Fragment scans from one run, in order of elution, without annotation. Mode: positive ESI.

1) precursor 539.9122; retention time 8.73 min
81.034   22
99.043   20
101.096   62
115.112   100
117.093   36
149.076   18
157.118   29
173.151   61
174.158   20
175.130   18
175.162   19
184.892   22
185.131   25
193.811   23
214.156   19
231.200   45
233.170   48
243.178   18
249.200   19
261.201   19
263.242   21
264.259   19
270.221   25
298.751   18
327.213   20
347.275   18
356.783   21
366.315   21
406.834   21
407.299   22
408.921   21
424.335   19
448.731   19
463.364   19
483.406   18
508.368   20

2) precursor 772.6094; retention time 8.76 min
99.081   24
113.133   28
115.110   24
133.081   28
135.113   22
159.111   24
163.154   27
171.144   23
173.151   30
177.112   31
227.136   24
239.146   26
240.855   24
243.181   36
251.125   28
269.246   27
290.250   22
346.779   22
353.901   22
377.239   24
380.079   27
395.067   24
413.218   23
436.826   32
472.844   22
506.822   22
529.465   29
546.729   30
553.401   21
555.541   24
603.130   21
671.432   23
707.435   28
768.528   35
770.609   32
772.618   100

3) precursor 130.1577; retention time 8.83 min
111.020   42
115.963   11
116.969   12
130.158   100

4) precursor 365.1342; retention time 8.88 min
151.051   29
152.103   25
170.998   80
179.096   42
184.892   39
193.045   35
196.037   9
198.855   28
226.952   63
233.083   36
242.849   43
282.071   18
290.277   5
295.096   40
298.861   27
299.191   45
316.854   25
318.001   46
320.302   38
347.282   44
347.316   42
363.304   39
365.139   100

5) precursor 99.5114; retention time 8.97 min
99.497   24
99.514   100

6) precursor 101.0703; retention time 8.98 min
91.807   40
101.070   100

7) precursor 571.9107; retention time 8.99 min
78.063   20
81.029   35
85.074   18
115.110   77
116.113   29
117.094   42
173.153   100
174.148   36
175.132   24
185.133   43
191.172   20
214.157   40
215.164   22
232.197   20
233.180   20
243.171   22
249.201   25
255.225   18
269.721   21
272.192   42
272.229   22
283.264   25
290.253   22
298.737   20
301.719   23
319.119   20
347.283   25
365.291   20
366.784   19
369.261   22
370.892   18
387.263   19
552.520   19
564.002   18
565.112   19
569.942   18

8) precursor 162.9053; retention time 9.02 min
115.965   19
126.978   27
148.090   40
150.956   33
162.906   100

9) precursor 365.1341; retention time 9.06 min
120.854   21
151.096   30
151.115   8
153.088   23
158.963   100
184.886   19
218.892   24
238.102   18
250.872   19
252.890   19
260.909   22
284.337   16
307.877   20
336.885   15
339.880   13
347.320   18
365.136   43

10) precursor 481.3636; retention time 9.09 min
105.063   36
113.133   39
133.085   36
137.131   38
140.068   43
193.158   52
200.882   38
216.916   40
217.122   35
219.926   28
237.017   39
269.968   33
274.883   38
275.153   29
295.920   31
298.672   60
299.273   10
327.785   33
330.718   17
337.082   20
344.222   43
348.889   28
353.807   25
365.283   100
366.294   40
381.324   42
400.738   22
407.291   35
423.313   30
441.297   43
442.306   46
442.775   16
445.364   11
465.365   41
479.372   29
481.367   80

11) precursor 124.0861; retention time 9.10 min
123.094   20
123.964   10
124.038   27
124.086   100

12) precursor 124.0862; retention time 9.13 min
81.057   35
124.086   100

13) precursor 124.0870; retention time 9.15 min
123.094   18
123.961   8
124.035   43
124.087   100

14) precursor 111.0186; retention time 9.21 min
89.002   37
91.005   39
96.988   8
97.010   27
98.005   32
100.011   60
101.011   26
106.014   100
109.018   40

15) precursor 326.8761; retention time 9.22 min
79.010   32
90.975   100
98.956   27
158.965   67
159.970   12
190.899   16
192.876   18
210.088   13
230.881   18
247.875   16
252.863   12
261.895   28
261.931   28
262.903   22
267.156   21
280.874   21
283.287   28
293.700   31
308.194   27

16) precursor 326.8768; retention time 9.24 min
90.977   100
158.888   19
158.963   76
176.976   35
180.866   24
190.896   34
205.116   39
217.887   32
235.910   42
244.845   25
245.891   25
258.822   23
260.931   29
263.893   34
279.908   31
284.986   41
286.896   40
306.107   21
325.273   31

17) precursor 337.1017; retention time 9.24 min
89.058   30
193.069   23
195.005   38
203.059   19
218.874   25
226.962   34
308.913   30
315.948   40
320.213   25
321.260   23
321.307   31
335.211   28
337.104   100

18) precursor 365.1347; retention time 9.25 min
140.066   37
158.963   28
159.113   19
182.931   32
184.903   23
201.863   27
226.941   28
228.958   15
250.844   3
282.812   20
284.825   30
293.193   30
298.853   17
318.820   18
319.281   26
362.701   14
365.132   100

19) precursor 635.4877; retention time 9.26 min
81.031   31
99.078   51
112.125   35
115.078   32
115.112   57
117.091   94
133.097   29
173.021   30
173.154   94
174.179   31
177.116   29
214.154   95
228.898   29
231.199   63
232.197   36
233.170   29
241.213   33
255.946   31
269.716   100
271.145   28
273.184   39
289.231   34
290.236   33
298.747   35
299.254   31
309.228   39
327.781   43
328.263   41
347.282   43
357.301   29
423.361   36
429.297   31
463.411   29
626.979   38
627.981   45
635.497   62

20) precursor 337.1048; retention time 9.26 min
90.973   40
168.060   23
184.883   29
188.905   37
193.125   27
200.949   40
237.216   18
271.760   4
300.809   36
335.259   37
337.102   100

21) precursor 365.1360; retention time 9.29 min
90.976   51
158.961   28
159.877   7
177.016   27
179.093   30
183.114   18
184.887   18
187.955   8
196.864   19
198.029   30
203.939   14
209.913   9
226.952   14
227.946   26
230.253   15
252.876   15
282.806   7
296.864   22
303.137   22
319.303   23
363.300   6
365.137   100

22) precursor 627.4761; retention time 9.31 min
99.081   35
101.096   37
101.113   35
115.111   65
117.090   31
152.973   22
164.921   23
173.155   100
173.189   26
175.135   45
212.173   25
214.161   25
227.202   26
231.195   41
233.171   35
243.175   42
267.276   23
269.723   23
272.192   25
281.257   23
291.210   28
327.767   22
331.213   22
352.821   28
365.287   21
387.259   20
399.338   22
405.322   32
446.821   25
464.377   21
487.335   21
536.601   24
538.426   25
563.850   19
581.442   20
625.498   23

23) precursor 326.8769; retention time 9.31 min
90.976   100
100.928   4
158.963   57
159.093   11
159.139   14
187.166   25
190.897   32
217.890   46
225.109   36
239.137   21
243.887   30
258.951   16
261.892   39
267.120   19
281.908   28
282.850   30
302.850   38

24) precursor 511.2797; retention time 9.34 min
114.091   12
142.939   100
158.963   9
160.951   16
168.912   11
175.949   10
177.106   11
184.891   10
197.110   9
213.014   16
217.078   13
226.944   13
229.208   12
255.256   10
256.149   9
270.840   9
283.174   13
299.889   11
305.214   10
329.237   9
372.152   10
374.822   11
381.335   11
382.326   11
442.863   11
463.796   9
469.380   11
470.417   12
479.346   11
490.478   11
491.491   12
493.406   12
495.399   9
497.334   11
508.379   11
509.403   16

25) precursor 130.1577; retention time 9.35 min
87.055   16
93.074   27
93.087   8
111.028   11
120.027   18
121.898   7
130.158   100

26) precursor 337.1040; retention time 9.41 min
88.983   11
90.974   29
100.953   22
135.002   23
151.097   19
167.918   21
168.026   20
172.094   25
175.095   32
184.882   18
201.956   13
212.101   29
224.876   18
297.062   27
317.203   10
319.281   30
321.218   23
322.262   18
337.102   100

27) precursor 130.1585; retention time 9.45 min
107.012   6
111.021   28
115.963   12
130.157   100

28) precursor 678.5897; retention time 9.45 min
116.050   22
142.937   44
160.947   22
169.124   22
206.142   30
225.106   26
226.875   25
226.952   28
253.145   28
255.233   100
256.232   45
269.249   36
270.245   22
291.222   27
300.899   29
306.898   24
317.289   24
337.250   31
342.244   32
342.773   25
362.902   23
365.133   30
370.822   24
385.766   24
407.431   26
447.325   23
448.297   25
474.656   25
493.242   23
495.288   26
506.334   23
512.286   22
613.485   22
659.518   23
676.370   23
678.588   32

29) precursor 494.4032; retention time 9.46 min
90.974   100
107.084   55
107.968   38
123.115   50
133.080   39
149.018   43
151.110   54
158.963   45
163.080   58
177.983   75
184.894   52
186.888   48
197.221   33
208.914   39
215.062   44
239.149   69
245.838   62
252.879   76
268.265   37
282.886   36
286.856   29
288.873   52
320.868   36
326.893   58
327.803   31
336.932   30
344.808   34
358.749   34
360.336   39
377.193   39
404.735   35
409.846   30
450.387   28
479.389   33
491.239   29
494.400   69

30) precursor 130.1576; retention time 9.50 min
111.018   18
114.127   10
115.975   5
130.159   100

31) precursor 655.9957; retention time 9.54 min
76.078   22
115.111   100
116.113   24
117.090   55
150.931   23
158.966   23
166.933   30
173.152   83
174.140   21
174.160   23
175.130   51
176.131   21
185.136   20
186.118   21
191.167   23
213.023   29
214.150   41
231.195   40
233.172   37
234.178   20
248.198   22
269.719   29
277.208   24
298.739   40
302.211   21
309.284   29
316.871   28
339.236   27
352.903   21
357.774   24
366.289   27
367.267   24
370.853   21
395.676   22
465.408   26
487.315   21

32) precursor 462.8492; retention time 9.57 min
90.975   42
158.961   66
183.207   48
184.890   39
186.887   42
195.066   31
197.071   25
200.958   29
226.950   100
258.119   49
260.928   41
286.809   43
287.159   55
295.085   18
295.943   33
296.830   5
296.860   47
322.873   36
323.380   5
326.879   28
331.054   47
387.110   31
394.767   34
418.719   10
443.185   32
449.379   24
457.945   56
457.975   56
460.783   55
461.342   47

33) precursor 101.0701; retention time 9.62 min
82.940   49
101.070   100

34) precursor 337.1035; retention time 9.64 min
198.189   31
217.072   11
268.822   13
270.847   20
319.277   28
337.103   100

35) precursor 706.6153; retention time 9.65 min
101.098   51
111.077   59
115.114   42
134.105   36
135.113   34
184.886   37
186.889   35
193.161   42
216.920   41
225.184   37
243.947   37
255.229   73
272.836   39
276.907   41
281.242   65
283.264   100
284.273   37
290.290   36
297.248   46
301.109   43
304.812   37
307.260   35
406.817   42
585.394   35
615.417   39
669.460   62
669.964   64
670.454   35
670.973   43
684.949   65
686.438   45
686.928   36
688.716   37
704.602   37
704.808   42
706.612   76

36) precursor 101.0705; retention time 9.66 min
90.925   4
98.005   42
101.069   100

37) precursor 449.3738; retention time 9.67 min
98.919   41
115.110   36
124.087   31
133.988   32
155.176   34
166.910   19
169.201   28
184.888   37
202.910   25
216.929   19
223.118   25
226.968   4
254.935   17
255.062   26
285.803   24
307.193   26
387.075   32
402.746   34
403.891   25
411.127   21
418.199   27
434.738   35
435.360   28
447.287   24
447.342   26
449.371   100

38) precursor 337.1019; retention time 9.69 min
102.065   50
132.986   28
167.944   4
171.807   4
190.897   30
200.952   30
204.055   37
252.873   34
280.128   19
318.306   36
319.287   30
335.299   34
337.104   100

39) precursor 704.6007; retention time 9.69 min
111.114   39
115.110   17
173.154   23
178.816   24
183.208   17
185.150   19
206.202   18
206.891   23
213.177   22
220.215   19
224.126   18
226.957   35
237.143   18
238.224   16
253.218   19
279.227   16
281.245   100
282.250   24
283.271   21
284.264   17
295.253   21
300.826   22
320.875   20
368.876   29
390.245   23
396.942   20
459.994   23
506.325   17
536.863   21
633.764   22
669.475   20
701.425   18
701.761   19
702.432   20
702.569   19
704.598   98

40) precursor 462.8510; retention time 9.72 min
89.124   5
90.976   54
120.987   32
134.998   38
156.987   31
158.964   79
169.973   32
185.893   33
201.017   35
226.954   100
226.990   36
227.196   26
228.973   29
229.109   26
243.938   29
256.962   33
257.836   5
261.259   26
270.873   13
295.093   30
296.098   36
299.129   29
336.922   14
349.825   21
387.122   49
392.941   33
393.761   32
394.953   35
397.212   33
398.239   36
419.335   35
440.816   25
443.177   31
460.306   36
460.391   36

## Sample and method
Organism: Homo sapiens
Acquired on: maXis
Material: skin swab, Arm
Time: week 8
Treatment: personal products resumed
Clinical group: healthy
Method: C18 positive ESI, maXis Q-TOF
Title: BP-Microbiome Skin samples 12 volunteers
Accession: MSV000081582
